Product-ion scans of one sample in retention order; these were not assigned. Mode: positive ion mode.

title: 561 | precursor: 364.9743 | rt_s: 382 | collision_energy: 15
Ion m/z	norm. int.
327.931	39
326.933	88
326.925	56
322.007	31
303.037	28
288.044	25
278.935	48
274.035	30
250.973	35
249.015	32
239.030	28
231.828	36
221.048	29
220.996	33
215.900	35
213.886	100
202.990	47
187.917	25
185.960	33
168.995	55
165.961	34
131.000	39

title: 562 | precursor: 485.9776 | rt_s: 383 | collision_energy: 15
Ion m/z	norm. int.
485.982	6
472.062	3
470.094	11
414.107	4
413.103	3
413.094	4
346.833	2
312.030	4
311.092	5
311.020	30
310.016	100
309.082	3
285.016	6
261.027	3
251.955	4
172.130	3
170.959	3
162.049	4
162.042	3
144.882	3
117.025	5
107.042	3

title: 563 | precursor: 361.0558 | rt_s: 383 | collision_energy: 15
Ion m/z	norm. int.
355.020	44
339.171	61
318.966	57
317.983	79
306.042	46
279.975	46
250.994	46
241.055	54
229.036	41
204.069	62
198.004	66
188.980	79
180.027	72
179.934	43
178.895	74
169.993	44
168.069	48
161.067	100
154.942	44
115.009	57
105.029	39
102.050	40

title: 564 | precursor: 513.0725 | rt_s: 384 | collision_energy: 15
Ion m/z	norm. int.
494.103	74
410.965	55
396.167	86
390.940	73
382.001	61
372.775	56
366.171	61
354.411	100
343.030	77
340.116	69
340.048	56
338.069	58
336.019	65
322.952	56
318.958	60
310.026	68
310.010	71
309.953	60
289.045	65
271.744	71
263.011	60
175.042	60

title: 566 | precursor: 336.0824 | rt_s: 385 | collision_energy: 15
Ion m/z	norm. int.
336.082	68
278.039	12
277.033	24
194.050	7
185.944	9
176.047	7
175.041	33
148.063	9
148.057	7
147.058	74
144.044	40
133.047	11
133.012	25
131.034	14
129.019	17
120.040	7
119.037	36
117.023	14
115.008	8
106.033	7
105.028	100
103.011	7

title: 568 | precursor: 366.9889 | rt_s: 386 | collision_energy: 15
Ion m/z	norm. int.
349.090	30
347.930	26
326.920	42
306.095	30
289.041	32
288.046	73
203.989	59
202.995	37
202.990	100
193.045	24
187.974	34
170.976	54
157.038	31
145.980	25
145.010	72
138.005	25
137.003	72
132.007	31
122.995	29
115.005	42
108.046	23
107.044	32

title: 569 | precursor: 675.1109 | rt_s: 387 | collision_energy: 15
Ion m/z	norm. int.
675.108	100
658.095	6
600.790	5
555.115	12
499.106	8
471.091	7
456.040	8
388.011	6
384.136	4
379.029	5
371.867	7
323.006	4
312.096	7
311.970	8
305.866	4
297.004	5
278.882	4
258.905	5
255.010	5
242.839	5
230.945	4
197.934	6

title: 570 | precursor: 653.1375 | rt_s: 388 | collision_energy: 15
Ion m/z	norm. int.
589.422	15
571.774	18
497.885	12
478.132	81
477.908	20
477.135	100
477.120	63
454.489	14
429.996	13
423.957	13
378.938	13
310.970	27
291.319	12
285.071	21
251.975	14
204.004	29
186.000	13
180.982	18
173.065	32
167.999	23
138.002	17
137.999	41

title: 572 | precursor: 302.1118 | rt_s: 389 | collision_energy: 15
Ion m/z	norm. int.
302.111	100
263.192	5
258.994	4
244.064	7
243.061	27
200.974	74
170.977	12
163.009	4
158.983	7
144.044	53
142.993	21
141.073	5
130.996	6
129.028	13
123.069	12
117.044	5
117.023	5
116.913	4
115.008	59
109.040	5
103.033	4
103.015	5

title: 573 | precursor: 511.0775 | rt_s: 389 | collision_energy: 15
Ion m/z	norm. int.
511.077	100
489.317	9
438.956	8
430.969	7
339.264	6
337.069	7
336.957	7
336.027	10
318.995	6
308.048	6
287.081	7
249.119	7
179.023	8
171.049	6
169.015	6
159.052	8
158.041	9
147.024	11
145.042	10
144.046	20
130.032	6
107.045	10

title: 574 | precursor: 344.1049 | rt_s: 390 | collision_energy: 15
Ion m/z	norm. int.
329.858	40
314.920	53
313.054	39
312.097	44
275.023	53
272.873	54
227.016	46
224.951	38
222.936	39
222.004	58
216.003	46
214.794	68
213.220	42
211.044	57
168.999	69
162.978	43
159.050	49
155.023	47
152.962	100
144.840	44
143.036	52
143.028	40

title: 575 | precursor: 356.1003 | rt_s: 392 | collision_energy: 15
Ion m/z	norm. int.
303.973	55
284.226	39
268.039	35
255.050	59
249.097	39
237.065	39
232.044	49
227.929	39
221.869	35
216.113	45
212.996	34
206.941	38
179.040	65
179.032	34
145.050	37
135.077	100
131.046	39
122.978	37
118.033	54
109.072	36
107.055	76
105.038	37

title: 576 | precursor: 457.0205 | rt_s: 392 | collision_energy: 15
Ion m/z	norm. int.
439.081	16
351.098	19
351.091	26
307.116	26
295.048	22
283.111	33
282.093	37
281.090	57
274.054	28
242.887	24
237.095	20
227.114	100
221.034	23
211.089	24
205.040	36
185.080	41
183.064	30
171.067	23
170.059	21
169.053	32
157.055	41
129.031	22

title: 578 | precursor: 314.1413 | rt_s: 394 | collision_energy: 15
Ion m/z	norm. int.
314.141	100
297.963	9
293.193	9
270.015	7
260.792	7
256.092	7
213.068	7
209.950	11
195.849	10
168.009	7
160.119	7
153.085	31
151.152	11
144.059	10
142.032	11
141.029	13
135.079	7
135.075	13
109.069	29
107.054	23
105.994	9
100.943	16

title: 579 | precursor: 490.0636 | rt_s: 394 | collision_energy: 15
Ion m/z	norm. int.
477.271	9
316.097	17
316.089	9
316.069	37
315.066	82
315.027	11
314.087	23
314.080	23
256.889	8
230.023	33
229.021	96
229.015	25
201.039	11
198.007	11
197.005	38
169.016	100
142.033	8
141.029	38
141.026	18
138.051	9
112.043	29
109.069	9

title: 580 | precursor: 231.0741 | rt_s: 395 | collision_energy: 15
Ion m/z	norm. int.
224.990	41
211.970	65
205.025	41
198.910	39
195.196	41
190.012	61
187.021	28
171.036	85
150.873	100
143.043	46
142.038	28
140.011	28
133.865	27
133.043	28
132.945	43
126.932	28
124.956	28
117.039	43
116.917	54
115.021	50
106.042	35
100.029	61

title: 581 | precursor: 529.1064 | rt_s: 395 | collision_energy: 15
Ion m/z	norm. int.
484.012	17
413.069	16
357.094	15
355.937	15
355.107	39
355.082	28
354.131	25
354.034	15
353.129	26
353.121	16
353.077	33
297.972	16
277.059	15
273.989	16
219.011	18
215.067	18
210.999	23
208.923	100
193.067	17
179.017	20
157.011	21
155.967	53

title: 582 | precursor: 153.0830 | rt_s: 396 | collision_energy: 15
Ion m/z	norm. int.
151.009	100
150.005	86

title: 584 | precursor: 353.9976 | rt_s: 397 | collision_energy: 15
Ion m/z	norm. int.
308.124	5
275.069	7
274.064	67
272.049	6
190.003	13
189.000	100
170.994	18
162.021	6
161.013	17
152.064	4
151.056	8
150.046	5
147.001	11
143.009	7
135.078	4
134.139	4
133.026	16
124.011	5
123.009	13
115.021	37
105.040	10
103.023	5

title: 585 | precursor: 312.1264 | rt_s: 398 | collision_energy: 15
Ion m/z	norm. int.
261.857	15
261.782	15
256.049	16
255.085	66
254.984	12
253.029	24
235.861	16
217.961	17
208.053	17
205.902	13
199.057	22
183.062	14
173.010	15
162.066	19
157.020	17
156.032	100
154.016	37
144.060	67
135.077	17
129.042	19
128.024	14
117.038	13

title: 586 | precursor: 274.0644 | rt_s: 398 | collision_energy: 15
Ion m/z	norm. int.
235.087	23
219.046	25
213.049	26
207.077	21
198.972	25
189.002	37
173.024	100
165.075	25
162.020	35
157.057	20
149.883	27
148.867	30
147.074	29
136.044	19
133.029	31
132.982	19
129.032	24
117.038	23
116.024	23
115.021	85
113.041	20
105.039	31

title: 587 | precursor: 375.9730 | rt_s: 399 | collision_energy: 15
Ion m/z	norm. int.
306.118	72
299.089	67
296.042	77
294.029	77
286.068	100
275.055	72
219.118	72
217.974	77
207.055	92
207.039	64
200.096	67
191.029	67
188.165	62
174.932	62
173.042	77
169.006	64
142.036	69
136.991	72
127.017	92
117.036	67
109.033	69
107.055	69

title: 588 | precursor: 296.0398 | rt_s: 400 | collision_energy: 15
Ion m/z	norm. int.
281.062	41
280.968	35
253.023	35
213.018	39
211.090	55
209.938	96
204.025	58
198.077	34
183.046	49
175.100	46
170.998	41
166.884	49
164.021	46
163.040	73
156.045	48
154.032	100
152.977	33
135.038	37
130.038	48
130.012	39
128.017	37
107.021	49

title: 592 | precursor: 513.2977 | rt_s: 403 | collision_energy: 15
Ion m/z	norm. int.
513.296	100
505.064	51
472.132	38
471.928	37
369.163	31
353.259	32
340.185	39
339.247	28
338.277	25
319.136	30
306.141	34
293.068	26
215.070	39
212.032	33
187.010	27
175.112	33
174.141	45
165.041	26
152.986	42
148.117	31
147.117	32
105.070	25

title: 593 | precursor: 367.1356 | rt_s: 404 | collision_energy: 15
Ion m/z	norm. int.
312.785	33
277.038	35
269.136	33
268.085	39
257.223	33
247.168	46
225.145	42
223.099	100
223.038	33
215.075	58
206.040	53
202.019	39
188.027	44
179.062	44
169.064	53
151.004	49
150.952	46
147.115	42
143.081	39
143.038	51
135.013	54
105.070	88

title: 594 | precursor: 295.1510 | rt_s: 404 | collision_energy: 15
Ion m/z	norm. int.
249.138	5
237.124	5
235.124	3
235.104	4
211.084	4
210.992	4
209.945	5
206.091	4
202.128	5
202.069	100
199.002	3
191.103	3
183.071	4
165.068	5
158.925	3
155.113	6
149.908	4
149.905	10
148.990	4
130.049	5
120.081	5
117.056	5

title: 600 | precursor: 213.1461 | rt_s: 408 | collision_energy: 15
Ion m/z	norm. int.
207.032	49
188.046	100
173.972	80
171.096	95
160.118	56
154.075	59
147.117	39
143.085	51
143.068	39
142.080	78
134.972	68
134.924	39
133.103	44
130.077	66
117.068	44
115.054	54

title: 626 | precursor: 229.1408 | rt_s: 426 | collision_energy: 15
Ion m/z	norm. int.
229.142	100
224.847	56
215.832	72
207.027	32
202.074	33
199.165	52
192.032	37
184.095	37
183.073	46
158.135	45
156.113	35
149.992	35
141.986	40
138.155	31
137.899	36
137.093	62
132.947	41
116.975	42
115.966	44
109.945	32
105.068	42
103.922	31

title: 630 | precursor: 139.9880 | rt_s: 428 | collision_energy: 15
Ion m/z	norm. int.
135.168	62
133.354	44
121.038	75
115.053	100

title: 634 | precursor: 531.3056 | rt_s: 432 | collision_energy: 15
Ion m/z	norm. int.
531.304	100
478.276	27
429.131	37
427.145	36
424.471	44
414.269	54
409.135	82
409.128	83
359.219	47
357.209	30
355.184	43
347.185	58
308.136	31
261.224	34
260.865	37
257.227	49
237.218	27
177.952	34
177.947	29
136.919	55
133.995	35
126.972	50

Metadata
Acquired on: Waters SYNAPT G2-S
